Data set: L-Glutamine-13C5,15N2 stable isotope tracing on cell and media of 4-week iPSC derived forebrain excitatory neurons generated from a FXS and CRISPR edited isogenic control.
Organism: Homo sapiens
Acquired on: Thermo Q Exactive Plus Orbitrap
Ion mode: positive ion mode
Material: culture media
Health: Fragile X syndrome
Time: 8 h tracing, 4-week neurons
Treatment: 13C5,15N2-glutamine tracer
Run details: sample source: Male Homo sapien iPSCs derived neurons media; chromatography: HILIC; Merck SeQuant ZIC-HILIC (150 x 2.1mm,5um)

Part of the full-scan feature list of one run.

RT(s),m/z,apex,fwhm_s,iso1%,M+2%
482,136.053,5.3e5,11,-,-
482,178.094,4.1e5,23,-,-
482,329.137,3.4e5,16,-,-
482,112.112,2.5e5,54,-,-
482,622.208,2.4e5,14,-,-
483,101.071,6.0e5,23,-,-
483,154.073,3.5e5,9,-,-
483,111.057,2.8e5,9,-,-
483,154.149,2.7e5,21,-,-
483,307.167,2.5e5,16,-,-
483,329.149,2.4e5,21,-,-
483,90.063,1.6e5,10,-,-
484,132.102,7.4e5,313,-,-
484,176.087,5.7e5,20,-,-
484,364.119,1.9e5,21,-,-
484,175.084,1.6e5,26,-,-
484,73.790,1.4e5,31,-,-
484,191.040,1.3e5,7,-,-
484,367.150,1.1e5,11,-,-
486,375.196,3.7e5,21,-,-
486,129.139,3.3e5,54,-,-
486,118.053,2.1e5,17,-,-
486,111.044,1.9e5,24,-,-
486,128.082,1.4e5,27,-,-
486,105.085,1.3e5,14,-,-
486,239.149,1.3e5,9,-,-
486,169.097,1.2e5,33,-,-
486,124.112,9.7e4,26,-,-
487,157.080,6.8e5,48,-,-
487,686.098,5.3e5,31,28,-
487,115.089,4.5e5,33,-,-
487,136.012,3.0e5,16,-,-
487,151.090,2.2e5,20,-,-
487,158.081,2.2e5,14,-,-
487,260.072,2.1e5,20,-,-
487,542.068,1.8e5,17,-,-
487,577.196,1.7e5,11,-,-
487,162.080,1.7e5,14,-,-
489,151.078,5.1e5,18,-,-
489,155.094,4.5e5,20,-,-
489,106.082,3.8e5,20,-,-
489,174.087,3.6e5,20,-,-
489,137.070,3.3e5,18,-,-
489,129.068,2.9e5,19,-,-
489,82.052,2.5e5,11,-,-
489,261.145,1.9e5,23,-,-
489,236.073,1.8e5,20,-,-
489,75.058,1.4e5,16,-,-
489,345.213,1.3e5,20,-,-
489,586.214,1.3e5,14,-,-
489,360.150,1.1e5,21,-,-
490,172.073,6.9e5,20,-,-
490,154.097,3.5e5,7,-,-
490,136.053,3.3e5,10,-,-
490,154.106,3.1e5,16,-,-
490,136.080,2.6e5,20,-,-
490,109.094,2.4e5,13,-,-
490,232.064,1.4e5,7,-,-
490,100.030,1.1e5,11,-,-
491,180.103,3.7e5,21,-,-
491,154.150,3.0e5,10,-,-
491,154.066,2.9e5,21,-,-
491,136.115,2.5e5,21,-,-
491,111.075,1.8e5,34,-,-
491,214.025,1.7e5,19,-,-
491,90.063,1.4e5,6,-,-
491,244.166,1.3e5,24,-,-
493,136.071,7.0e5,23,-,-
493,576.194,6.1e5,19,-,-
493,87.056,2.1e5,36,-,-
493,272.172,1.6e5,31,-,-
493,105.045,1.2e5,46,-,-
493,161.093,1.1e5,17,-,-
494,150.067,4.4e5,7,-,-
494,359.135,1.3e5,9,-,-
494,116.127,1.3e5,30,-,-
494,252.048,1.1e5,14,-,-
494,374.037,7.9e4,7,-,-
496,548.172,5.9e5,14,-,-
496,201.160,2.3e5,11,-,-
496,409.230,1.8e5,14,-,-
496,381.117,1.4e5,9,-,-
496,91.055,9.7e4,24,-,-
497,158.154,6.1e5,20,-,-
497,209.095,1.6e5,13,-,-
497,246.181,8.3e4,7,-,-
499,132.115,4.0e5,13,-,-
499,190.071,3.1e5,17,-,-
499,116.144,2.5e5,19,-,-
499,342.206,1.7e5,11,-,-
499,118.123,1.6e5,26,-,-
499,79.042,1.2e5,37,-,-
499,93.045,1.2e5,36,-,-
499,352.226,1.1e5,10,-,-
499,228.196,1.1e5,10,-,-
499,206.103,8.0e4,11,-,-
500,167.154,1.7e5,10,-,-
500,473.120,1.5e5,19,-,-
500,148.087,1.1e5,19,-,-
500,131.126,1.0e5,10,-,-
500,153.102,9.7e4,26,-,-
501,88.067,7.6e5,7,-,-
501,417.143,2.2e5,23,-,-
501,361.183,1.9e5,19,-,-
501,119.086,1.0e5,21,-,-
501,122.097,8.6e4,11,-,-
503,89.108,4.3e5,24,-,-
503,346.047,2.9e5,16,-,-
503,132.084,2.7e5,10,-,-
503,352.055,1.7e5,30,-,-
503,336.087,1.4e5,17,-,-
503,146.154,1.3e5,20,-,-
503,213.094,8.2e4,16,-,-
504,91.071,7.8e5,23,-,-
504,151.064,6.4e5,7,-,-
504,89.064,3.7e5,11,-,-
504,159.149,2.3e5,26,-,-
504,73.048,2.0e5,13,-,-
504,107.081,2.0e5,10,-,-
504,333.083,1.7e5,17,-,-
504,130.078,1.6e5,13,-,-
504,71.041,1.3e5,13,-,-
504,101.060,1.2e5,19,-,-
504,325.179,1.1e5,9,-,-
504,163.133,1.1e5,18,-,-
504,100.040,7.1e4,10,-,-
506,311.102,6.6e5,17,-,-
506,314.105,6.0e5,20,-,-
506,220.019,4.1e5,18,-,-
506,335.090,3.5e5,16,-,-
506,80.050,2.4e5,50,-,-
506,331.069,2.1e5,20,-,-
506,129.074,1.8e5,11,-,-
506,535.121,1.5e5,16,-,-
506,518.156,1.4e5,16,-,-
506,427.164,1.3e5,37,-,-
506,280.169,1.1e5,11,-,-
506,101.108,8.9e4,28,-,-
506,103.087,8.7e4,11,-,-
507,87.058,7.8e5,14,-,-
507,513.140,6.9e5,16,25,-
507,184.090,4.2e5,11,-,-
507,152.074,3.4e5,10,-,-
507,329.149,2.9e5,11,-,-
507,312.098,2.4e5,14,-,-
507,179.049,2.1e5,21,-,-
507,137.082,1.5e5,30,-,-
507,168.077,1.1e5,20,-,-
507,372.151,9.2e4,17,-,-
507,83.050,9.1e4,34,-,-
507,170.129,8.7e4,7,-,-
509,98.985,4.9e5,9,-,-
509,184.056,3.8e5,14,-,-
509,340.028,1.8e5,20,-,-
509,491.157,1.4e5,16,-,-
509,165.112,1.2e5,13,-,-
509,139.050,1.1e5,28,-,-
509,300.007,1.1e5,21,-,-
509,114.128,1.1e5,27,-,-
509,134.118,8.8e4,24,-,-
509,163.112,8.6e4,14,-,-
510,284.033,5.2e5,28,-,-
510,277.199,1.9e5,16,-,-
510,396.165,1.7e5,26,-,-
510,101.035,1.7e5,10,-,-
510,87.100,1.6e5,27,-,-
510,157.074,1.5e5,33,-,-
510,180.062,1.3e5,13,-,-
510,260.027,1.1e5,13,-,-
510,145.069,8.6e4,11,-,-
511,106.069,6.1e5,18,-,-
511,266.124,3.4e5,16,-,-
511,103.059,3.1e5,18,-,-
511,119.059,1.6e5,13,-,-
511,184.108,1.6e5,7,-,-
511,117.066,1.3e5,30,-,-
511,306.130,1.3e5,13,-,-
513,301.127,6.8e5,10,-,-
513,103.052,4.5e5,13,-,-
513,104.062,4.2e5,13,-,-
513,184.053,3.8e5,6,-,-
513,119.065,3.2e5,14,-,-
513,198.038,2.7e5,17,-,-
513,246.156,1.2e5,10,-,-
513,423.075,1.0e5,11,-,-
514,238.045,6.6e5,18,-,-
514,399.129,5.4e5,11,-,-
514,87.049,5.1e5,44,-,-
514,86.045,5.0e5,18,-,-
514,263.050,2.8e5,17,-,-
514,390.124,2.4e5,18,-,-
514,105.059,1.5e5,20,-,-
514,104.056,1.3e5,18,-,-
514,123.067,1.2e5,27,-,-
514,381.092,9.8e4,18,-,-
516,98.985,8.0e5,16,-,-
516,88.040,6.5e5,17,-,-
516,421.111,5.4e5,17,-,-
516,158.045,4.4e5,16,-,-
516,403.085,4.4e5,11,-,-
516,405.182,4.4e5,23,-,-
516,158.165,2.6e5,63,-,-
516,138.058,2.2e5,10,-,-
516,443.093,1.8e5,20,-,-
516,190.108,1.8e5,230,-,-
516,163.080,1.6e5,18,-,-
516,124.041,1.3e5,33,-,-
516,578.227,1.3e5,13,-,-
516,385.106,1.1e5,11,-,-
516,80.973,8.6e4,16,-,-
517,381.103,7.9e5,20,11,-
517,166.026,4.6e5,21,-,-
517,367.163,3.1e5,17,-,-
517,378.124,2.6e5,13,-,-
517,405.095,2.1e5,13,-,-
517,297.588,2.0e5,17,-,-
517,193.144,1.4e5,30,-,-
517,130.123,1.1e5,14,-,-
517,91.784,1.0e5,11,-,-
518,184.055,8.1e5,6,-,-
518,152.069,6.9e5,6,-,-
518,183.992,5.0e5,17,-,-
518,449.088,2.6e5,18,-,-
518,139.055,1.2e5,14,-,-
518,74.024,8.8e4,10,-,-
520,550.206,5.9e5,10,-,-
520,184.050,5.3e5,17,-,-
520,140.011,4.8e5,24,-,-
520,159.077,3.0e5,21,-,-
520,572.187,2.8e5,9,-,-
520,265.080,1.8e5,21,-,-
520,136.052,1.4e5,23,-,-
520,286.591,1.2e5,14,-,-
520,71.073,8.4e4,20,-,-
520,133.080,6.6e4,9,-,-
521,582.211,3.7e5,14,31,-
521,487.632,1.6e5,11,-,-
521,133.105,8.6e4,10,-,-
521,128.144,8.5e4,24,-,-
523,176.103,2.4e5,20,-,-
523,298.097,1.5e5,26,-,-
523,213.124,9.0e4,84,-,-
524,138.058,2.6e5,11,-,-
524,135.042,2.3e5,14,-,-
524,220.082,1.8e5,23,-,-
524,135.048,1.7e5,21,-,-
524,111.044,7.7e4,27,-,-
526,378.069,4.3e5,14,-,-
526,184.156,2.4e5,20,-,-
526,250.093,2.2e5,30,-,-
526,395.109,1.3e5,23,-,-
526,105.045,9.2e4,198,-,-
526,153.139,6.9e4,20,-,-
526,272.172,5.7e4,9,-,-
527,88.113,4.4e5,24,-,-
527,400.051,2.0e5,13,-,-
527,167.093,7.9e4,42,-,-
527,198.128,7.8e4,42,-,-
527,170.129,6.2e4,40,-,-
528,216.985,1.6e5,12,-,-
528,146.093,8.7e4,75,-,-
528,173.092,6.4e4,12,-,-
528,115.051,5.5e4,196,-,-
528,271.104,5.4e4,13,-,-
528,160.181,4.1e4,25,-,-
530,173.021,2.3e5,13,-,-
530,228.037,1.9e5,17,-,-
530,184.056,1.8e5,6,-,-
530,358.122,1.5e5,12,-,-
530,310.113,1.2e5,12,-,-
530,195.003,1.1e5,12,-,-
530,417.091,9.3e4,17,-,-
530,168.066,8.7e4,23,-,-
530,198.124,7.0e4,33,-,-
530,173.165,4.6e4,10,-,-
531,336.140,1.6e5,20,-,-
531,246.156,1.4e5,13,-,-
531,120.102,1.3e5,49,-,-
531,180.045,8.8e4,29,-,-
531,251.160,8.4e4,22,-,-
531,600.283,7.4e4,19,-,-
531,167.154,7.3e4,69,-,-
531,82.014,5.0e4,25,-,-
533,428.276,1.6e5,29,-,-
533,186.160,9.6e4,14,-,-
533,250.627,8.5e4,16,-,-
533,284.172,6.2e4,13,-,-
534,250.051,4.4e5,20,-,-
534,244.098,1.4e5,26,-,-
534,263.146,8.0e4,20,-,-
534,157.074,7.7e4,20,-,-
534,270.148,7.5e4,23,-,-
534,271.144,7.4e4,17,-,-
534,218.150,6.0e4,10,-,-
534,223.169,5.1e4,22,-,-
534,75.058,4.5e4,16,-,-
536,428.037,7.3e5,16,11,-
536,365.106,3.6e5,25,16,-
536,124.041,1.7e5,16,-,-
536,450.019,1.5e5,13,-,-
536,166.065,1.3e5,56,-,-
536,144.928,8.5e4,19,-,-
536,431.073,8.1e4,13,-,-
536,141.051,7.9e4,25,-,-
536,175.119,7.4e4,19,-,-
536,300.195,7.3e4,20,-,-
536,156.991,6.2e4,26,-,-
536,313.176,5.1e4,52,-,-
536,257.153,4.8e4,16,-,-
536,326.280,3.7e4,9,-,-
537,164.067,7.7e5,57,-,-
537,139.018,5.3e5,43,-,-
537,112.051,1.9e5,45,-,-
537,125.038,1.6e5,56,-,-
537,500.247,1.2e5,14,-,-
537,450.158,1.1e5,12,-,-
537,511.097,8.6e4,16,-,-
537,631.069,8.5e4,17,-,-
537,178.059,8.4e4,22,-,-
537,276.167,6.5e4,19,-,-
537,124.044,5.5e4,17,-,-
537,653.051,4.7e4,10,-,-
537,126.103,4.6e4,25,-,-
539,489.115,6.6e5,14,-,-
539,490.112,2.3e5,16,-,-
539,237.996,1.8e5,13,-,-
539,115.070,1.0e5,26,-,-
539,213.041,6.3e4,14,-,-
539,286.311,6.0e4,75,-,-
539,309.227,5.7e4,9,-,-
539,281.164,5.5e4,13,-,-
539,84.064,4.9e4,58,-,-
539,235.081,4.6e4,19,-,-
540,216.015,3.9e5,14,-,-
540,234.025,3.7e5,14,-,-
540,128.954,2.9e5,19,-,-
540,280.169,1.4e5,23,-,-
540,290.020,1.4e5,14,-,-
540,187.073,1.0e5,19,-,-
540,630.071,7.6e4,12,-,-
540,206.104,7.6e4,294,-,-
540,310.216,6.8e4,16,-,-
540,453.343,5.8e4,28,-,-
540,312.002,5.7e4,7,-,-
540,168.069,5.7e4,32,-,-
540,436.342,5.7e4,35,-,-
540,249.999,5.6e4,9,-,-
540,201.160,5.1e4,19,-,-
540,422.036,4.5e4,7,-,-
541,227.223,4.2e5,19,-,-
541,609.086,2.1e5,19,47,-
541,205.084,2.0e5,16,-,-
541,204.087,1.9e5,22,-,-
541,608.089,1.5e5,15,-,-
541,172.072,1.4e5,16,-,-
541,136.048,1.3e5,13,-,-
541,214.969,1.3e5,15,-,-
541,245.113,9.7e4,17,-,-
541,260.072,9.4e4,16,-,-
541,268.177,9.3e4,33,-,-
541,165.068,8.9e4,30,-,-
541,122.007,7.0e4,13,-,-
541,423.079,6.6e4,7,-,-
541,282.118,5.2e4,7,-,-
541,343.165,5.2e4,6,-,-
541,405.009,4.9e4,9,-,-
543,211.084,3.0e5,13,-,-
543,381.079,7.8e4,22,-,-
543,93.045,7.2e4,26,-,-
543,154.134,6.1e4,35,-,-
543,186.961,5.1e4,23,-,-
543,215.158,4.4e4,16,-,-
543,195.088,3.5e4,12,-,-
544,561.198,1.8e5,10,-,-
544,324.059,1.1e5,10,-,-
544,353.062,9.2e4,12,-,-
544,207.972,8.8e4,7,-,-
544,498.219,7.8e4,12,-,-
544,239.106,7.7e4,26,-,-
544,204.135,6.6e4,6,-,-
544,246.049,6.5e4,7,-,-
544,260.053,4.7e4,9,-,-
544,183.113,3.9e4,14,-,-
546,241.986,8.5e4,10,-,-
546,213.976,7.6e4,10,-,-
546,347.074,6.3e4,16,-,-
546,303.178,6.0e4,9,-,-
546,205.023,5.6e4,10,-,-
546,189.123,3.8e4,26,-,-
546,178.086,3.7e4,12,-,-
547,164.930,7.8e4,22,-,-
547,217.155,7.2e4,10,-,-
547,201.964,6.1e4,10,-,-
547,108.056,3.9e4,10,-,-
549,185.990,3.7e5,12,-,-
549,170.012,1.5e5,14,-,-
549,205.035,1.4e5,20,-,-
549,220.004,1.4e5,13,-,-
549,327.009,1.3e5,12,-,-
549,343.012,1.1e5,13,-,-
